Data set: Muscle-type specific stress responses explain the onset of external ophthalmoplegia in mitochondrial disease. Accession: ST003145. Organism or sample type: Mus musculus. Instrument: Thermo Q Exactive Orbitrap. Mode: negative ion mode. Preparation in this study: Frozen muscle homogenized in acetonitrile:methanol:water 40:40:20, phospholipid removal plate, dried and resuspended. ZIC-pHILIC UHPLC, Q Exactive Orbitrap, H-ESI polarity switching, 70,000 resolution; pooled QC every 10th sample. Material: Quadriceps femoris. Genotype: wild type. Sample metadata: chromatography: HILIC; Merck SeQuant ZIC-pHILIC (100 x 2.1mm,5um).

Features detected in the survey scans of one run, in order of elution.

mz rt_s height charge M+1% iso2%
158.119 534 1.1e6 - - -
173.009 534 8.0e5 - - -
338.893 534 6.2e5 - - -
457.988 534 5.0e5 - - -
99.046 534 4.8e5 - - -
420.032 534 4.4e5 - - -
180.007 534 4.2e5 - - -
71.014 534 4.1e5 - - -
199.002 534 3.2e5 - - -
191.020 534 3.1e5 - - -
73.030 534 2.8e5 - - -
146.082 534 2.5e5 - - -
96.970 536 2.5e6 - - -
300.937 536 7.6e5 - - -
140.979 536 6.8e5 - - -
237.865 536 6.3e5 - - -
320.076 536 6.2e5 - - -
240.857 536 4.8e5 - - -
559.924 536 3.9e5 - - -
358.032 536 3.3e5 - - -
238.865 537 3.9e5 - - -
75.009 537 3.2e5 - - -
262.904 538 3.2e5 - - -
738.643 539 2.9e5 - - -
165.041 539 2.5e5 - - -
638.687 540 5.8e5 - - -
173.082 540 3.8e5 - - -
177.932 541 1.5e6 - - -
173.093 541 1.4e6 - - -
117.963 541 3.1e5 - - -
600.729 541 2.6e5 - - -
61.006 542 7.6e6 - - -
135.030 542 3.2e6 - - -
167.021 542 2.3e6 - - -
115.976 542 5.4e5 - - -
197.022 542 4.0e5 - - -
134.926 544 3.9e6 - - -
179.056 544 3.3e5 - - -
217.030 544 3.1e5 - - -
245.043 545 1.1e6 - - -
61.044 545 6.6e5 - - -
474.747 546 4.2e5 - - -
144.991 547 3.5e5 - - -
61.045 547 2.6e5 - - -
90.936 548 4.9e6 - - -
98.967 548 4.8e6 - - -
172.882 548 2.8e6 - - -
372.794 548 1.1e6 - - -
215.033 548 6.7e5 - - -
366.760 548 4.9e5 - - -
102.057 548 2.8e5 - - -
74.968 548 2.6e5 - - -
118.964 548 1.9e5 - - -
61.006 549 6.7e6 - - -
272.838 549 2.2e6 - - -
136.923 549 1.7e6 - - -
248.811 549 1.4e6 - - -
230.846 549 1.3e6 - - -
346.771 549 6.2e5 - - -
304.778 549 6.0e5 - - -
472.750 549 5.4e5 - - -
250.809 549 4.1e5 - - -
314.789 549 3.5e5 - - -
134.926 551 5.1e6 - - -
113.952 551 3.9e6 - - -
110.899 551 3.4e6 - - -
228.848 551 2.5e6 - - -
386.724 551 8.2e5 - - -
448.706 551 5.2e5 - - -
512.704 551 4.4e5 - - -
190.892 551 4.2e5 - - -
322.744 551 4.0e5 - - -
383.115 551 3.7e5 - - -
184.832 551 3.4e5 - - -
182.835 551 3.2e5 - - -
388.721 551 2.7e5 - - -
378.711 551 2.4e5 - - -
108.902 552 4.9e6 - - -
246.814 552 1.5e6 - - -
410.750 552 1.4e6 - - -
374.792 552 6.9e5 - - -
302.781 552 6.8e5 - - -
112.896 552 6.5e5 - - -
510.706 552 6.2e5 - - -
384.727 552 6.0e5 - - -
450.704 552 5.6e5 - - -
234.882 552 5.2e5 - - -
368.758 552 3.7e5 - - -
486.680 552 3.6e5 - - -
238.801 552 3.6e5 - - -
484.682 552 3.2e5 - - -
240.798 552 3.2e5 - - -
176.877 552 2.1e5 - - -
236.880 552 2.1e5 - - -
92.933 553 2.2e6 - - -
174.879 553 1.2e6 - - -
115.949 553 1.2e6 - - -
274.835 553 1.1e6 - - -
348.768 553 6.9e5 - - -
62.013 553 4.7e5 - - -
164.868 553 3.9e5 - - -
610.665 553 3.8e5 - - -
160.953 553 3.2e5 - - -
166.866 553 3.1e5 - - -
232.843 553 2.5e5 - - -
446.727 553 2.0e5 - - -
139.985 554 2.6e6 - - -
310.794 554 2.4e6 - - -
312.791 554 1.5e6 - - -
412.748 554 9.8e5 - - -
61.006 555 7.0e6 - - -
90.936 555 4.8e6 - - -
572.708 555 3.5e5 - - -
600.729 556 4.1e5 - - -
165.041 556 3.8e5 - - -
254.872 558 1.8e6 - - -
256.870 558 4.5e5 - - -
574.686 558 3.9e5 - - -
200.909 558 2.5e5 - - -
512.685 559 5.3e5 - - -
612.644 559 2.7e5 - - -
117.963 559 2.7e5 - - -
262.904 560 4.5e5 - - -
191.020 560 2.4e5 - - -
60.988 561 1.7e6 - - -
676.644 561 4.5e5 - - -
179.930 561 4.0e5 - - -
698.690 561 3.3e5 - - -
198.910 562 3.7e5 - - -
89.047 562 3.4e5 - - -
61.006 563 7.8e6 - - -
576.941 563 1.5e6 - - -
614.898 563 6.8e5 - - -
199.002 563 6.1e5 - - -
478.982 563 4.8e5 - - -
114.056 563 3.0e5 - - -
85.030 563 2.7e5 - - -
131.046 563 2.2e5 - - -
60.980 565 7.7e6 - - -
277.071 565 3.1e6 1 13 -
125.001 565 2.7e6 - - -
476.984 565 1.9e6 - - -
514.939 565 9.5e5 - - -
378.031 565 6.1e5 - - -
416.981 565 5.5e5 - - -
776.856 565 4.5e5 - - -
479.238 566 3.0e6 1 21 -
517.193 566 2.2e6 1 29 -
321.061 566 2.1e6 - - -
414.984 566 1.5e6 - - -
240.112 566 1.2e6 - - -
248.044 566 1.0e6 - - -
379.026 566 6.8e5 - - -
421.018 566 6.4e5 - - -
676.900 566 5.7e5 - - -
157.124 566 5.2e5 - - -
555.149 566 3.4e5 - - -
95.986 567 7.5e6 - - -
439.028 567 3.4e6 1 18 15
59.014 567 2.5e6 - - -
141.049 567 1.7e6 - - -
538.983 567 1.3e6 1 25 22
617.151 567 1.1e6 - - -
195.125 567 4.3e5 - - -
359.017 567 3.9e5 - - -
162.957 567 3.4e5 - - -
101.025 567 2.1e5 - - -
377.028 568 3.7e6 - - -
168.078 568 1.2e6 - - -
78.959 568 8.2e5 - - -
103.041 568 3.5e5 - - -
61.006 569 5.4e6 - - -
125.001 569 3.3e6 - - -
333.038 569 8.0e5 - - -
421.195 569 7.6e5 - - -
274.177 569 5.7e5 - - -
239.016 569 3.3e5 - - -
118.964 572 2.2e5 - - -
141.974 573 1.4e6 - - -
194.993 573 7.5e5 - - -
308.099 573 7.2e5 - - -
294.949 573 7.2e5 - - -
256.993 573 6.8e5 - - -
97.005 573 5.3e5 - - -
332.905 573 4.6e5 - - -
674.646 573 4.2e5 - - -
157.037 574 1.9e6 - - -
84.009 574 1.7e6 - - -
181.072 574 1.2e6 - - -
300.130 574 6.3e5 - - -
430.740 574 3.6e5 - - -
143.108 574 2.9e5 - - -
160.953 575 3.3e5 - - -
218.007 576 1.4e6 - - -
255.963 576 8.7e5 - - -
174.018 576 6.4e5 - - -
355.920 576 5.3e5 - - -
242.895 576 4.6e5 - - -
393.875 576 4.4e5 - - -
574.686 576 2.9e5 - - -
72.009 577 9.1e5 - - -
474.730 577 7.4e5 - - -
59.025 577 6.1e5 - - -
74.025 577 4.6e5 - - -
131.035 577 4.2e5 - - -
144.991 577 2.6e5 - - -
59.014 579 2.6e6 - - -
455.876 579 5.7e5 - - -
736.644 579 3.7e5 - - -
337.909 579 3.4e5 - - -
227.202 579 3.3e5 - - -
102.057 579 3.1e5 - - -
156.914 580 7.5e5 - - -
293.919 580 5.6e5 - - -
156.007 580 5.1e5 - - -
211.973 580 4.6e5 - - -
262.904 580 3.6e5 - - -
168.007 580 3.1e5 - - -
75.009 580 3.1e5 - - -
60.981 581 5.4e6 - - -
72.970 581 3.1e6 - - -
536.730 581 1.1e6 - - -
476.728 581 3.3e5 - - -
337.821 581 2.5e5 - - -
598.731 582 4.6e5 - - -
195.051 582 3.3e5 - - -
61.006 584 5.6e6 - - -
191.020 584 3.3e5 - - -
298.115 586 1.0e6 - - -
361.876 587 2.2e6 - - -
165.041 587 7.4e5 - - -
461.832 587 7.4e5 - - -
399.832 587 6.8e5 - - -
261.920 588 3.5e6 - - -
317.886 588 6.7e5 - - -
181.972 588 4.0e5 - - -
202.990 589 2.5e6 - - -
386.935 589 2.3e6 - - -
318.096 589 1.9e6 - - -
323.920 589 1.6e6 - - -
424.890 589 1.3e6 - - -
225.962 589 6.6e5 - - -
263.917 589 4.9e5 - - -
279.930 589 4.7e5 - - -
179.974 590 6.6e6 - - -
449.949 590 3.1e6 - - -
205.953 590 1.5e6 - - -
342.945 590 1.2e6 - - -
171.007 590 1.0e6 - - -
612.921 590 9.3e5 - - -
451.946 590 9.0e5 - - -
368.924 590 5.7e5 - - -
246.980 590 3.8e5 - - -
126.012 591 3.4e6 - - -
574.964 591 2.1e6 - - -
699.981 591 1.3e6 - - -
381.110 591 7.7e5 - - -
737.936 591 5.7e5 - - -
161.046 591 3.9e5 - - -
537.007 592 4.7e6 1 14 28
61.044 592 9.0e5 - - -
576.962 592 6.0e5 - - -
101.025 592 4.9e5 - - -
123.990 592 4.2e5 - - -
91.668 592 2.2e5 - - -
61.005 594 5.9e6 - - -
123.970 594 3.2e6 - - -
124.002 594 2.8e6 - - -
787.041 594 1.4e6 - - -
61.012 594 8.2e5 - - -
55.452 594 3.0e5 - - -
662.024 595 2.9e6 1 19 27
411.993 595 2.4e6 - - -
91.022 595 4.2e5 - - -
83.495 596 5.4e6 - - -
418.027 596 1.8e6 - - -
793.074 596 1.2e6 - - -
789.038 596 9.9e5 - - -
545.037 596 7.6e5 - - -
249.127 596 3.5e5 - - -
61.006 597 8.3e6 - - -
624.069 597 3.9e6 1 13 26
543.041 597 3.6e6 - - -
374.037 597 3.2e6 - - -
668.057 597 1.9e6 1 17 -
749.086 597 1.8e6 1 31 39
376.033 597 5.2e5 - - -
62.997 598 8.5e6 - - -
79.957 598 6.8e6 - - -
93.973 598 3.2e6 - - -
293.012 598 1.1e6 - - -
111.948 598 9.5e5 - - -
250.020 598 8.0e5 - - -
683.667 598 6.0e5 - - -
61.006 599 5.9e6 - - -
124.003 599 4.9e6 - - -
124.014 599 3.0e6 - - -
124.046 599 2.5e6 - - -
304.071 599 2.4e6 1 14 -
755.140 599 2.1e6 - - -
346.056 599 8.1e5 - - -
129.056 599 5.3e5 - - -
505.106 601 7.4e6 1 13 15
125.007 601 6.5e6 - - -
124.002 601 4.8e6 - - -
630.123 601 4.3e6 1 23 22
124.012 601 4.2e6 1 16 -
124.000 601 1.8e6 - - -
543.062 601 1.1e6 - - -
165.019 601 7.7e5 - - -
124.021 601 6.6e5 - - -
119.035 601 4.1e5 - - -
79.957 602 6.6e6 - - -
125.963 602 4.0e6 - - -
123.971 602 3.5e6 - - -
761.195 602 1.9e6 - - -
81.953 602 5.1e5 - - -
63.962 602 2.5e5 - - -
131.065 603 4.9e6 1 13 -
123.000 603 1.1e6 - - -
549.116 603 8.8e5 - - -
88.062 603 6.4e5 - - -
61.006 604 7.9e6 - - -
60.981 604 7.1e6 - - -
636.178 604 5.4e6 1 19 17
125.005 604 3.4e6 - - -
380.092 604 2.6e6 - - -
60.988 604 1.5e6 - - -
124.016 604 1.3e6 - - -
680.190 604 9.1e5 - - -
123.993 604 6.7e5 - - -
674.135 604 5.8e5 - - -
124.022 604 4.7e5 - - -
255.077 605 7.0e6 1 9 -
112.052 605 5.1e6 - - -
773.305 605 2.1e6 1 33 -
642.233 605 2.0e6 1 22 -
767.249 605 1.9e6 1 23 -
131.059 605 1.6e6 - - -
654.342 605 1.0e6 - - -
56.798 605 3.4e5 - - -
392.201 606 4.9e6 - - -
648.287 606 2.1e6 1 39 -
145.062 608 8.0e6 - - -
517.216 608 2.7e6 1 19 -
779.359 608 2.0e6 1 28 -
555.173 609 1.2e6 - - -
523.271 609 1.0e6 - - -
686.244 609 5.4e5 - - -
89.038 609 4.5e5 - - -
131.035 609 3.1e5 - - -
112.052 610 7.1e6 1 9 -
293.033 610 5.5e6 - - -
299.088 610 3.7e6 - - -
310.126 610 1.6e6 - - -
295.030 610 5.5e5 - - -
88.063 610 4.9e5 - - -
118.051 610 3.7e5 - - -
168.018 611 3.5e6 - - -
152.535 611 2.4e6 - - -
146.068 611 2.9e5 - - -
175.025 612 3.6e6 - - -
431.091 612 3.4e6 1 18 -
276.131 612 1.4e6 - - -
407.201 612 1.0e6 - - -
174.017 612 5.5e5 - - -
60.955 612 4.7e5 - - -
113.025 612 4.6e5 - - -
202.990 612 3.0e5 - - -
147.030 612 2.7e5 - - -
314.087 613 3.2e6 - - -
308.033 613 2.6e6 - - -
230.019 613 1.9e6 - - -
325.125 613 1.5e6 - - -
270.076 613 1.0e6 - - -
469.047 613 7.1e5 - - -
59.985 613 3.8e5 - - -
85.030 613 3.3e5 - - -
214.049 613 3.2e5 - - -
143.035 613 2.7e5 - - -
179.056 615 7.2e5 - - -
71.014 615 6.0e5 - - -
291.131 615 5.9e5 - - -
352.043 615 3.1e5 - - -
116.960 616 3.3e6 - - -
127.051 616 3.2e6 - - -
329.087 616 2.2e6 - - -
245.018 616 1.7e6 - - -
108.013 616 1.1e6 - - -
146.059 616 9.6e5 - - -
613.162 616 6.4e5 - - -
490.101 616 5.0e5 - - -
74.025 616 3.8e5 - - -
183.018 617 5.3e6 1 8 -
344.033 617 3.9e6 1 12 11
152.535 617 3.7e6 - - -
59.014 617 3.1e6 - - -
272.089 617 4.2e5 - - -
131.046 618 5.5e6 - - -
60.981 618 4.9e6 - - -
